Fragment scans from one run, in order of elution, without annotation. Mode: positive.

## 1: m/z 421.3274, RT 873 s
97.1041;147 127.1153;272 134.0292;149 155.0820;189 241.2000;136 293.1266;160 404.2097;268 405.1982;221 419.2767;972 421.3311;1000

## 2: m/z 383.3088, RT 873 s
116.0516;14 142.9403;8 172.1785;9 184.0084;13 184.0285;14 185.0289;9 201.0426;8 339.2021;9 353.1991;13 383.3116;1000

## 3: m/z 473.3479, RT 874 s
107.0804;10 165.0930;16 197.8762;8 200.9733;10 246.9033;9 304.0653;11 341.3778;10 456.2906;8 471.3661;162 473.3430;1000

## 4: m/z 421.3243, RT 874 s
116.0493;96 121.0371;120 133.0862;132 158.9624;157 329.0069;101 404.2005;191 405.2095;96 419.2424;182 419.2819;1000 421.3273;647

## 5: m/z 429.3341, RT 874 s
139.1127;219 189.0150;304 203.1305;130 301.1391;287 302.1461;97 311.2915;415 312.3005;136 315.1203;170 427.2532;238 427.3438;1000

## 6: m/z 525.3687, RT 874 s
129.9880;92 133.0823;122 184.8850;97 189.0420;99 242.0695;98 256.2740;86 509.3594;93 522.5868;427 523.5984;858 525.3640;1000

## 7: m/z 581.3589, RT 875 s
97.0997;19 100.0778;18 101.0576;16 255.2278;21 256.2397;29 282.2743;17 318.2487;16 578.6649;53 579.6476;36 581.3656;1000

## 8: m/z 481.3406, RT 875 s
116.0528;172 172.1123;110 228.2272;83 230.2493;62 255.2284;61 283.2643;82 300.9407;75 465.3442;103 479.3303;76 481.3436;1000

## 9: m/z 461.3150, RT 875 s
173.0090;61 184.8949;61 210.1215;55 310.2840;58 317.2368;68 320.2710;81 459.2812;61 459.3524;280 459.4077;94 461.3169;1000

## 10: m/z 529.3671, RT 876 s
121.0636;330 147.0814;242 165.0892;297 199.1305;330 212.2037;271 320.2552;419 395.0856;242 510.3682;326 527.2659;674 527.3807;1000

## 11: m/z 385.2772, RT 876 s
97.1050;69 116.0578;73 116.0669;85 184.0117;80 185.9974;68 211.9424;66 294.3234;74 318.2321;67 368.3875;92 383.3134;1000

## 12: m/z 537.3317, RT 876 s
149.1291;131 155.1098;137 256.2619;1000 283.2657;182 284.2916;496 311.2989;957 363.7913;150 408.7780;201 466.2730;155 535.3397;250

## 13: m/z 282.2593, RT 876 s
95.0850;453 97.1007;1000 100.0752;409 111.1159;479 114.0915;511 121.1009;419 128.1061;401 135.1160;440 247.2402;710 265.2517;504

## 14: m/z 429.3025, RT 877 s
121.0993;169 139.1090;158 167.1003;155 185.1192;278 189.0135;202 301.1396;489 311.2910;1000 312.2992;172 315.1200;438 427.3430;596

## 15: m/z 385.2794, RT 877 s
116.0504;139 160.0124;99 167.0310;111 170.0043;110 171.0233;84 183.9984;90 184.0314;152 294.3083;107 297.2769;102 383.3147;1000

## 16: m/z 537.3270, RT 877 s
256.2654;1000 257.2617;138 282.2718;197 283.2689;308 284.2973;353 311.2894;827 318.7907;156 336.8014;184 381.8018;197 408.8042;196

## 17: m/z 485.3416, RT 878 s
118.9706;33 173.1371;41 228.2332;39 277.2046;40 283.2635;104 284.2708;30 411.3046;31 475.3491;34 483.2427;104 485.3464;1000

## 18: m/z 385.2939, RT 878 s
97.1020;25 100.0846;27 116.0531;51 160.0006;19 160.0143;27 183.9944;37 184.0265;45 186.0189;34 383.3112;262 385.2904;1000

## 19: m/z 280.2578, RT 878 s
95.0856;1000 97.0632;622 97.1012;892 100.0765;423 107.0844;648 109.1006;327 111.0804;452 114.0900;545 121.0989;290 125.0925;191

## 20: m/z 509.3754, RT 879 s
228.2276;74 229.2380;63 256.2647;475 257.2551;72 283.2622;295 323.1357;59 343.1781;61 507.3226;172 507.3730;89 509.3788;1000

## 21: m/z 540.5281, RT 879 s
256.2618;759 257.2662;202 283.2596;341 284.2934;382 285.2997;69 311.2905;573 312.2956;160 538.3386;623 538.4124;85 540.5322;1000

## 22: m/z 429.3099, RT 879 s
185.1138;54 203.1265;27 226.9517;9 301.1460;20 302.2496;14 315.1226;17 389.0064;15 427.2406;250 427.3379;55 429.3156;1000

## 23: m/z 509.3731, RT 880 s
111.1143;66 221.1478;67 228.2295;207 256.2635;630 283.2632;534 311.3057;98 320.2594;64 342.1851;70 507.3219;371 509.3779;1000

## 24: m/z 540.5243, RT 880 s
256.2621;957 257.2635;110 274.2693;43 283.2602;256 284.2911;436 285.2984;78 311.2937;692 312.2922;206 538.3453;313 540.5319;1000

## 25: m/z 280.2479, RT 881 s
95.0849;1000 97.0646;537 97.1006;867 100.0757;495 107.0859;581 109.1015;416 111.0801;405 114.0908;477 121.1013;449 135.1168;210

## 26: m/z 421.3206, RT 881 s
119.0829;161 149.0253;218 157.0089;147 165.0008;90 181.0102;155 181.0468;96 213.1431;90 298.8992;90 419.2787;1000 419.3274;234

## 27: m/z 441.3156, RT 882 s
129.9868;41 158.0147;44 176.0213;46 184.0308;49 186.0033;48 197.9804;53 311.3013;43 377.3051;43 399.2506;61 441.3171;1000

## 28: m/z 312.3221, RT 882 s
97.0599;211 97.0996;248 100.0738;190 109.0979;180 111.0785;321 121.0972;201 143.9892;175 161.0983;246 270.2765;1000 312.3215;203

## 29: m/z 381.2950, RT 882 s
143.9722;156 149.1341;144 174.0138;149 184.0248;144 184.8898;319 272.0592;153 296.1573;163 334.2501;171 342.1975;161 381.2955;1000

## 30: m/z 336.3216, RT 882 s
95.0858;1000 97.1022;983 100.0755;268 107.0853;382 109.1005;516 111.0789;235 114.0929;310 121.1001;395 135.1164;262 137.1328;297

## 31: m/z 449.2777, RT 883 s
133.0856;460 140.0905;294 170.1300;298 184.9483;355 226.9464;320 243.0712;311 324.2090;412 337.2320;425 447.2991;811 447.3395;1000

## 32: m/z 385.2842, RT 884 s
116.0540;249 140.0715;139 147.9856;145 172.0029;145 175.0082;143 184.0249;221 213.0431;125 294.3126;131 295.3241;141 383.3086;1000

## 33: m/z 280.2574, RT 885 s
95.0853;1000 97.0644;261 97.1006;823 100.0755;398 107.0851;407 109.1006;403 111.0788;217 114.0909;239 121.1008;354 240.2655;198

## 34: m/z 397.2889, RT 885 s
116.0500;122 170.9918;151 175.0019;124 283.1995;120 286.1143;119 287.0982;145 311.3153;189 361.3010;119 395.1993;114 397.2865;1000

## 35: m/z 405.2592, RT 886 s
119.0845;124 134.0947;31 143.0690;27 149.0204;29 196.1119;263 197.1158;32 293.1397;30 390.2162;38 403.4171;33 405.2607;1000

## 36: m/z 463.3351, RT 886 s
186.9956;68 212.0412;76 325.2085;71 334.1495;63 337.2294;88 338.2364;66 351.2086;208 433.2542;71 461.2933;330 463.3329;1000

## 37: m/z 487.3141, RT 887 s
133.0850;109 177.1096;59 210.1091;65 359.2018;156 449.3547;66 471.3434;86 485.2733;53 485.3761;298 485.4597;85 487.3194;1000

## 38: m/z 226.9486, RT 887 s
99.9708;294 100.9558;140 116.9717;1000 117.9805;353 118.9680;541 119.9723;159 126.9668;613 127.9749;303 128.9628;319 129.9710;150

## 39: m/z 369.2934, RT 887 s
156.0007;85 158.1002;116 184.8901;65 242.8614;50 283.2608;92 313.2262;52 324.3250;1000 325.3250;231 326.3303;99 369.2954;717

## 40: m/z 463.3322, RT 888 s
121.1052;104 133.1156;103 176.0731;93 185.0173;95 185.1188;98 185.1423;91 200.8660;88 461.3090;417 461.3772;117 463.3306;1000

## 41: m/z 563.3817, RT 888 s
281.2964;23 282.2839;58 283.2776;21 561.3951;1000 561.5776;32

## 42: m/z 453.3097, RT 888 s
115.0783;243 118.9691;735 135.1173;352 139.0748;219 155.0695;246 172.1157;203 231.0591;209 287.8603;223 451.2962;1000 451.4055;229

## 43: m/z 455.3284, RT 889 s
118.9713;1000 167.1009;426 233.9211;405 246.0380;400 252.8822;489 318.2367;474 320.2787;505 322.0025;390 385.1830;421 453.3221;721

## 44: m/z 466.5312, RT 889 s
97.1036;38 121.0982;43 129.9878;54 133.0819;39 189.1794;39 240.0487;38 464.3023;99 464.3387;74 464.4062;44 466.5297;1000

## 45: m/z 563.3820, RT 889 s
118.9692;24 252.8851;27 281.2975;35 299.3315;23 299.8947;25 311.1185;24 561.3260;35 561.3950;1000 561.5360;63 563.3893;327

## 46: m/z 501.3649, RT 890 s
158.1510;64 158.9572;106 174.1243;125 184.8753;64 189.1080;66 200.1081;69 255.1698;65 286.1712;71 318.2413;110 499.3585;1000

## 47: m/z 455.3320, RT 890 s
118.9719;189 175.1490;78 184.8928;78 188.0075;64 247.1863;61 318.2471;125 320.2644;144 453.3000;108 453.3609;107 455.3378;1000

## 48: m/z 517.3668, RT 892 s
118.9743;10 173.1145;14 174.1245;20 174.1544;11 196.1085;14 347.2415;50 347.2691;25 379.2712;17 515.3951;28 517.3700;1000

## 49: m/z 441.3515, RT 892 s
116.0509;41 129.9862;48 148.0331;43 185.8915;50 220.0823;58 301.1159;43 311.3000;77 331.0948;46 439.2092;96 441.3563;1000

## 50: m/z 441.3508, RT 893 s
133.9838;25 186.0193;29 189.0141;37 315.1301;36 336.3088;24 434.7206;34 439.2066;37 439.3080;25 439.3433;28 441.3560;1000

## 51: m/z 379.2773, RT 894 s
106.9513;289 134.9980;188 157.9921;180 174.0114;281 292.2121;229 335.1950;173 337.2322;363 340.3559;204 377.2600;217 379.2790;1000

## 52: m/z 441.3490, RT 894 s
116.0515;32 129.9855;52 142.9700;27 189.0183;47 242.9908;27 271.1679;24 331.1064;24 439.2448;33 439.3475;58 441.3547;1000

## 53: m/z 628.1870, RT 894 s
223.0622;676 281.0507;247 285.0092;195 299.0643;329 355.0691;1000 356.0739;342 357.0708;226 359.0242;221 625.3994;324 626.3954;254

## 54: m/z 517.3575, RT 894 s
135.0032;700 173.1167;508 200.8908;508 208.0316;384 317.1338;392 347.2377;477 364.1801;384 379.2641;731 515.3406;392 515.4083;1000

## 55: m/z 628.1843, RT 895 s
223.0647;513 266.9989;270 281.0499;390 285.0100;259 299.0610;401 341.0172;216 355.0685;1000 356.0719;349 625.3911;315 626.3879;257

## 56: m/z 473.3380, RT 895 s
116.0529;214 117.0556;34 128.1422;24 172.1137;336 173.1171;45 286.0369;21 288.0314;21 471.1051;23 471.3551;28 473.3416;1000

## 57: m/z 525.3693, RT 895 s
129.9868;37 219.1686;46 283.0851;32 467.3763;62 522.5963;151 523.2867;50 523.3815;38 523.6035;249 523.6964;43 525.3730;1000

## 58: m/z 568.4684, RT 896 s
99.1176;244 131.0730;200 133.0842;1000 155.1802;188 218.0780;222 226.9496;476 283.2769;281 284.2990;463 311.2948;419 511.3887;285

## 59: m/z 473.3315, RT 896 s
116.0503;162 128.1415;68 172.1146;387 173.1155;90 286.0371;64 302.2514;80 471.1039;1000 471.1794;105 471.3565;124 471.4320;46

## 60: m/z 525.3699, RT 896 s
111.0416;59 129.9834;48 133.0891;89 231.0644;47 283.2586;48 522.5964;66 522.6290;84 523.5978;230 523.6780;76 525.3749;1000

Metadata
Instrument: compact
Preparation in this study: Cultures grown on Cheese Curd Agar, extracted with acetonitrile, analysed by LC-MS/MS on a Bruker compact instrument.
Method: LC-MS/MS, Bruker compact
Run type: medium control
Extract: acetonitrile
Medium: Cheese Curd Agar
Title: 20200304 WT laeA P.solitum extracts
Keywords: fungi, laeA
